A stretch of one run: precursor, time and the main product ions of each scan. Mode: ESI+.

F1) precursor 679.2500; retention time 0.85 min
masses = [366.1378,365.1877,365.1356,338.1086,337.1039,163.0709]
heights = [26,5,100,21,47,4]

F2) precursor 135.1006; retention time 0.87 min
masses = [135.1001,117.0929,115.9574,107.0857,104.0121,99.0391,89.0604]
heights = [100,33,25,33,12,39,25]

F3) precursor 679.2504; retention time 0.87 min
masses = [367.1437,366.1392,365.1358,338.1128,337.1051]
heights = [8,31,100,13,38]

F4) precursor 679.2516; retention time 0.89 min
masses = [501.1461,367.1416,366.2182,366.1380,365.1380,338.1093,337.1048]
heights = [4,6,4,31,100,14,45]

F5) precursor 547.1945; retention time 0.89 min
masses = [429.1158,420.9198,365.1903,365.1361,339.1823,339.1041,338.1082,337.1060,335.2546,294.0363,283.0694,233.1198,233.0797,219.2776,217.1077,213.0004,189.0763,185.1283]
heights = [5,6,6,9,6,8,25,100,7,6,6,8,19,6,6,6,5,5]

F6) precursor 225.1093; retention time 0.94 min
masses = [225.1100,209.1498,208.1468,207.1632,207.0631,204.1103,181.0454,179.0024,149.0935,143.1097,134.0985,125.1088,125.0377,123.0768,120.0863,105.0324,99.0435,97.9679]
heights = [100,34,16,16,20,19,24,16,16,16,20,16,17,21,21,19,21,16]

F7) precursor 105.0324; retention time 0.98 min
masses = [105.0327,90.0197]
heights = [100,23]

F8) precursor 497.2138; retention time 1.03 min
masses = [432.1182,365.1308,349.0938,339.1100,338.1758,338.1098,337.1045,323.1042,285.1698,281.0992,267.1198,259.0467,223.1028,186.0835,185.0785,153.0549,125.0553]
heights = [5,6,6,7,4,27,100,4,5,7,4,4,5,4,11,5,4]

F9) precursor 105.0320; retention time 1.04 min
masses = [105.0323,90.0178,88.8692,84.9481]
heights = [100,19,27,20]

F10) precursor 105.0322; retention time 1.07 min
masses = [105.0311,90.0198]
heights = [100,11]

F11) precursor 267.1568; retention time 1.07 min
masses = [267.1590,249.1831,226.0194,221.0709,209.1192,179.0848,179.0662,172.0578,155.1403,151.1112,140.0962,139.0394,136.0773,133.1036,133.0738,132.1026,121.1211,99.0431]
heights = [100,23,21,28,18,20,23,26,18,27,23,21,19,20,28,30,26,22]

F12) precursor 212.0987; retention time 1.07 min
masses = [150.0613,149.0592,146.0568,105.0315,89.0698]
heights = [11,100,4,48,4]

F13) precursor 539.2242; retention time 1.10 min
masses = [525.1343,369.1285,366.1382,365.1350,339.1200,338.1121,337.9862,337.1039,335.1854,335.0689,304.9060,281.0995,253.1157,249.7482,226.1134,225.1109,225.0585,213.0729]
heights = [7,6,6,17,8,14,6,100,6,6,7,6,6,6,9,15,6,6]

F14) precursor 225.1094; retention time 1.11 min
masses = [225.1101,209.1507,208.1354,207.1248,189.1118,182.9789,161.1293,160.9882,147.1109,141.9681,140.9963,132.0621,127.1067,127.0887,123.0429,107.0856,95.0853,81.0170]
heights = [100,25,22,31,29,23,23,22,27,22,23,25,26,29,24,27,23,23]

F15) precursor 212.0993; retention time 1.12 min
masses = [210.1091,198.0584,195.1164,195.0710,165.0641,151.0623,150.0643,149.0595,143.0383,138.1243,134.1053,129.0536,127.0730,111.0423,106.0330,105.0547,105.0325,83.9816]
heights = [5,4,5,5,5,5,11,100,5,5,4,5,5,4,7,5,32,4]

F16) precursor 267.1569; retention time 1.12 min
masses = [267.1549,263.0745,249.0011,231.1403,214.0780,207.0630,204.0648,189.1255,181.0507,174.0740,165.0871,163.1162,143.1062,136.0738,111.0381,92.9247,86.0952,85.0617]
heights = [100,19,23,23,19,18,23,24,18,24,22,26,22,19,22,21,19,22]

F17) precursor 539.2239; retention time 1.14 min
masses = [501.1533,409.1630,392.1469,367.0615,352.0493,339.1053,338.1103,337.1067,317.1685,297.1345,275.0830,273.7033,271.0460,258.1167,255.1164,225.1093,218.1339,178.1231]
heights = [8,7,8,8,10,15,23,100,9,9,8,8,8,8,9,31,8,9]

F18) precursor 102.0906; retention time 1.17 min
masses = [102.0910,92.0434,88.0204,79.0142]
heights = [51,41,100,34]

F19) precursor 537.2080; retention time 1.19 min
masses = [535.2218,519.1475,409.9963,365.1376,339.1084,338.1651,338.1118,337.1053,261.0675,231.0587,225.1090,224.1106,223.0917,222.7765,220.1602,193.1128,191.1812,183.0111]
heights = [9,7,8,13,16,9,31,100,8,10,38,9,18,9,8,7,9,10]

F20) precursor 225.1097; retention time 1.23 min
masses = [225.1092,210.0746,209.1516,207.1339,193.0523,192.0432,189.0858,187.0401,185.0635,167.0726,163.1087,159.9683,151.1112,151.0795,149.1336,109.0966,99.0452,91.0526]
heights = [100,13,21,28,12,13,12,12,12,14,12,18,13,17,12,12,14,13]

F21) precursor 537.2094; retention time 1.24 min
masses = [407.0678,381.0931,365.1314,338.1096,337.1053,325.0837,317.3104,311.0984,291.0241,284.1541,260.3221,226.1061,225.1076,208.0713,190.1028,181.0776,125.0977,105.0732]
heights = [7,7,18,28,100,7,8,8,9,7,7,8,37,7,7,7,8,7]

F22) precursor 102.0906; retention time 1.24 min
masses = [102.0885,97.0238,88.0205,85.0618,84.9601,79.0149]
heights = [100,62,61,67,51,64]

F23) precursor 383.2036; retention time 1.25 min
masses = [307.0517,254.0771,235.0373,226.1247,225.1051,224.1002,223.1192,223.0944,211.0950,206.0947,183.0987,180.0866,168.1020,149.0948,143.1027,135.1133,94.0377,81.0672]
heights = [17,19,17,16,16,26,19,77,16,16,100,34,16,16,15,15,16,16]

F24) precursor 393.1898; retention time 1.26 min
masses = [378.3209,377.3125,314.1599,278.1249,257.0595,235.0495,234.0802,233.0775,230.0720,224.1496,211.0930,205.0961,195.1302,195.0627,189.1257,183.0990,173.0790,165.1129]
heights = [13,14,13,12,14,13,20,100,17,13,19,25,14,16,16,20,14,16]

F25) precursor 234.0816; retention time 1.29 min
masses = [215.1352,215.0885,201.1111,199.0948,190.1329,189.0463,179.1567,178.0865,174.1502,163.0788,157.0853,155.8344,153.0854,143.1074,140.0656,111.0843,105.0304,97.0630]
heights = [83,39,39,100,35,38,45,46,38,40,40,38,41,39,34,40,42,36]

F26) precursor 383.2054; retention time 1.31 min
masses = [357.2304,344.1279,277.0914,247.0759,235.1164,231.1949,225.1067,225.0710,224.0989,223.0956,219.1099,213.1067,209.1105,202.0764,192.0895,183.0981,174.0636,149.0777]
heights = [14,18,18,16,20,18,45,15,14,100,16,16,17,18,23,69,15,17]

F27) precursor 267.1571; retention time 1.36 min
masses = [267.1564,254.2639,251.0316,249.1505,236.0500,213.1078,205.0970,184.1074,183.0983,181.0775,175.1221,167.0700,161.0941,153.0527,151.0379,150.0866,132.1000,95.0814]
heights = [100,30,17,19,21,18,22,18,19,23,18,21,21,17,20,21,28,18]

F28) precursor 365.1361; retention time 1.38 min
masses = [365.1373,352.8741,348.6783,308.0980,303.1521,271.1017,212.0874,211.0983,207.0654,206.0688,205.0999,195.0597,188.0687,175.8672,163.0770,146.0568,109.0674,95.0852]
heights = [100,9,9,11,8,9,8,9,20,9,11,9,19,10,10,10,9,12]

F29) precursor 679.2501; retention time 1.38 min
masses = [367.1432,366.1385,365.1355,339.1199,338.1082,337.1038]
heights = [6,24,100,4,10,53]

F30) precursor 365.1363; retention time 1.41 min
masses = [365.1372,276.1227,250.1467,243.8525,233.0878,227.0875,209.0818,207.0631,205.0968,201.0970,196.0717,190.0068,188.0708,185.0812,184.0993,183.0983,133.0853,131.0726]
heights = [100,6,8,8,6,6,8,7,11,7,7,6,16,7,10,12,6,8]

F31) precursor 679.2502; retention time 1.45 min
masses = [366.1398,365.1907,365.1360,338.1116,337.1041]
heights = [22,5,100,13,50]

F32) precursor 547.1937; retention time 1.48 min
masses = [500.0506,454.9433,452.1426,384.1073,365.1270,338.1069,337.1049,327.1513,249.0450,234.0795,233.0765,232.1509,229.0237,227.0965,215.0418,187.0591,175.0327,149.0582]
heights = [6,6,5,6,9,27,100,6,7,9,18,5,7,7,6,6,7,6]

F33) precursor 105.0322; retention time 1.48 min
masses = [105.0339,96.0550,93.8122]
heights = [100,21,10]

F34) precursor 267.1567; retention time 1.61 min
masses = [267.1585,263.0777,251.1922,249.1501,245.0956,241.1932,229.0387,197.1252,194.0422,181.0801,173.0030,167.1136,135.0762,110.0662,105.0303,99.0866,99.0391,95.0446]
heights = [100,16,18,38,19,20,20,17,19,19,15,17,18,16,18,15,24,17]

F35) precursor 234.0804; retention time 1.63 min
masses = [234.0809,228.2181,220.0317,217.1167,215.1409,199.1257,199.0945,190.1333,186.0354,181.0908,179.0688,157.0874,146.1240,143.0978,139.0745,125.8346,124.1301,87.0107]
heights = [100,30,31,24,28,34,38,25,41,25,27,24,30,32,26,26,37,31]

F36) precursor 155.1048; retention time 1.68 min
masses = [155.1068,141.0388,139.0721,139.0557,137.0953,137.0586,129.0887,127.0734,126.0912,119.0798,111.0435,107.0918,107.0465,105.0343,99.0411,95.0447,91.0506,87.0496]
heights = [100,23,23,22,37,43,19,29,23,20,23,23,20,18,24,20,19,24]

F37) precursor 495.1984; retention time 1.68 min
masses = [379.1211,347.1314,339.1125,338.1073,337.1396,337.1035,317.1246,316.9702,305.1420,237.0741,236.0559,209.0808,186.0966,185.0803,184.8119,183.1348,153.0526,97.0276]
heights = [6,9,6,21,5,100,5,5,5,7,5,7,5,16,5,6,8,5]

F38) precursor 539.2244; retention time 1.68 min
masses = [453.1320,393.0685,383.1376,366.1328,365.1379,339.1312,339.1070,338.1063,337.1046,323.1044,301.0894,283.1662,251.0220,233.0663,225.1093,223.0919,201.0799,169.0438]
heights = [7,7,6,12,13,9,13,33,100,9,6,7,6,6,11,29,7,7]

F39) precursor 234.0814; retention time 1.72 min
masses = [234.0822,217.1035,215.1293,205.0714,199.0984,193.0771,190.1329,183.1027,171.1361,171.1007,164.0759,161.0966,153.0854,149.0000,128.1150,123.0798,119.0430,105.0670]
heights = [100,59,56,67,51,48,47,63,65,64,69,65,81,50,56,51,59,66]

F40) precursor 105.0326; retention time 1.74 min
masses = [105.0687,105.0320,104.9631,104.0466]
heights = [43,100,35,23]

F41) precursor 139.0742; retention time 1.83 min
masses = [139.0752,122.0591,122.0393,121.0625,121.0400,120.9810,116.9548,113.0897,112.0815,111.0786,111.0317,109.0618,98.0642,97.0654,95.0483,94.0760,93.0646,81.0653]
heights = [69,53,40,96,40,31,40,54,47,60,53,100,32,39,50,42,29,50]

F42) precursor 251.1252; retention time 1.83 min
masses = [251.1237,243.1015,235.0972,222.0619,215.0853,203.0578,197.0791,181.0478,171.1020,169.1187,149.0581,143.1072,141.0859,137.0586,127.0393,105.0322,99.0410,85.0616]
heights = [97,61,66,77,53,65,54,62,100,57,67,88,64,65,77,66,60,67]

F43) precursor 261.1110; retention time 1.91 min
masses = [261.1104,259.2099,248.1265,245.1399,242.1479,229.0776,227.1613,227.1329,225.1121,224.0957,218.0663,217.2070,207.1395,186.1465,182.1258,127.0739,125.0607,109.0549]
heights = [100,15,16,26,16,15,20,20,16,15,15,14,21,15,15,17,16,17]

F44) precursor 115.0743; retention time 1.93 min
masses = [115.0750,98.0800,97.0658,92.0968,90.9481,85.9440]
heights = [100,22,37,26,18,2]

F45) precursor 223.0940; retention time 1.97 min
masses = [223.0955,217.0783,207.0994,205.1130,177.0899,177.0581,169.0878,165.1228,151.0402,148.0479,147.0801,145.0471,140.0537,137.0936,123.0798,99.0767,92.0434,87.0403]
heights = [100,4,8,5,4,4,8,4,3,4,4,5,4,4,4,3,4,4]

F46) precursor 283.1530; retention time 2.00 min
masses = [283.1507,265.0253,261.0631,249.1107,223.0926,213.0785,209.1620,177.0528,161.0989,152.0778,149.0241,141.0888,133.0851,123.0792,111.1135,88.0372,84.9590,83.0569]
heights = [100,10,17,11,22,11,12,11,11,11,13,12,13,10,10,10,12,10]

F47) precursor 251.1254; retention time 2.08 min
masses = [251.1270,223.0673,217.1472,204.1528,204.0789,199.1331,199.1088,195.0513,187.0959,186.0896,181.0720,175.0746,161.0889,150.0646,123.0605,105.0323,91.0544,82.0221]
heights = [100,8,8,8,8,8,8,8,9,7,8,7,7,9,8,8,9,8]

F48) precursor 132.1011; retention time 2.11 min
masses = [132.1006,113.0897,95.0813,86.1136,86.0950,85.0598,75.0183]
heights = [89,7,18,18,100,16,22]

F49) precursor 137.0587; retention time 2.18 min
masses = [137.0586,122.0354,120.0797,119.0494,109.1006,109.0612,100.8775,96.0959,93.0666,91.1113]
heights = [100,30,12,16,14,13,16,9,13,16]

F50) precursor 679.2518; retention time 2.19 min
masses = [375.1373,367.2480,366.1404,365.1346,347.1327,337.1055,335.2289,326.1667,281.1394,278.1687,227.1383,224.0333,201.1476,201.1228,185.0808,183.1079,163.0766,140.1055]
heights = [8,7,37,100,8,77,7,7,7,7,7,8,8,7,9,7,7,8]

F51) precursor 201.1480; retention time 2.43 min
masses = [201.1511,191.1044,184.1012,183.1368,183.1013,182.9843,165.1229,165.0928,147.1158,141.0914,140.0797,135.0485,129.0481,127.1067,126.0756,123.0782,111.0808,109.0654]
heights = [100,40,60,80,50,40,40,53,70,65,47,43,39,52,41,58,37,47]

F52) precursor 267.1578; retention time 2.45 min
masses = [267.1548,249.1488,249.1102,248.1362,237.0957,233.1217,232.0995,209.1145,209.0775,191.1054,187.0727,183.0962,179.0709,168.1019,149.0935,121.0664,112.0838,101.0553]
heights = [100,52,49,27,19,22,26,34,26,24,17,24,28,16,22,16,24,17]

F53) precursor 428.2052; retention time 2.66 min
masses = [428.2069,411.2010,410.1907,251.1258,185.0765,184.0734,124.9988,104.1056]
heights = [100,5,4,6,7,92,5,28]

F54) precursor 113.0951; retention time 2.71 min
masses = [113.0944,111.0173,96.0843,95.0993,95.0840,77.0203]
heights = [100,32,21,29,67,3]

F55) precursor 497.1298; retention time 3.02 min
masses = [495.2745,343.1036,337.1060,325.0954,309.1395,297.1268,267.1572,251.1228,199.0620,182.0783,182.0508,181.0488]
heights = [8,21,6,12,5,5,22,7,14,4,11,100]

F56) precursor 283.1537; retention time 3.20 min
masses = [283.1505,267.1548,267.1215,265.1387,261.0413,247.1351,223.0869,189.0949,188.1187,183.1004,161.1027,156.0676,155.0882,147.0794,125.0576,123.0848,99.0439,91.0588]
heights = [100,33,12,16,13,14,14,13,12,22,17,12,12,32,18,13,12,12]

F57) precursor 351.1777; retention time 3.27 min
masses = [351.1781,349.1602,335.1775,334.2067,333.2002,333.1664,305.1381,291.1591,275.1716,267.0894,263.1708,238.0388,223.1561,205.1237,189.1293,179.1430,170.1179,147.1149]
heights = [100,14,7,9,18,6,7,6,6,10,6,7,6,12,8,7,10,7]

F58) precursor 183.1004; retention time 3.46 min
masses = [183.1008,167.1032,165.1286,165.0914,156.1368,155.1415,155.1028,141.0881,139.1125,137.1315,127.9100,125.0601,123.0815,123.0425,113.0917,99.0409,95.0463,93.0708]
heights = [100,17,26,40,20,20,18,28,17,19,20,21,32,22,17,17,18,23]

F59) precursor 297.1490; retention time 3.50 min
masses = [297.1497,295.1563,283.1528,281.1712,281.1389,279.1388,278.1590,277.1845,265.1419,263.1267,211.0772,177.0923,161.0940,119.0820,109.0986,107.0494,101.0613,99.0456]
heights = [70,69,58,69,39,74,41,40,55,41,100,61,44,51,45,58,38,63]

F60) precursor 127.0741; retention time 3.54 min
masses = [127.0759,109.0611,101.0192,99.0746,99.0449,97.0236,85.0616,83.0470]
heights = [100,23,19,6,22,18,16,61]

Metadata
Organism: Homo sapiens
Mass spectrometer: maXis
Study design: Surface skin metabolomics of surfers sampled at different body sites, plus a surfboard sample. Volunteers were each swabbed at nine body sites. The design allows comparison of body sites.
Preparation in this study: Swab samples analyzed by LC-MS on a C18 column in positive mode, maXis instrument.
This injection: method: C18 column, positive mode, maXis; material: skin swab, foot
Data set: Surferbiome London
Accession: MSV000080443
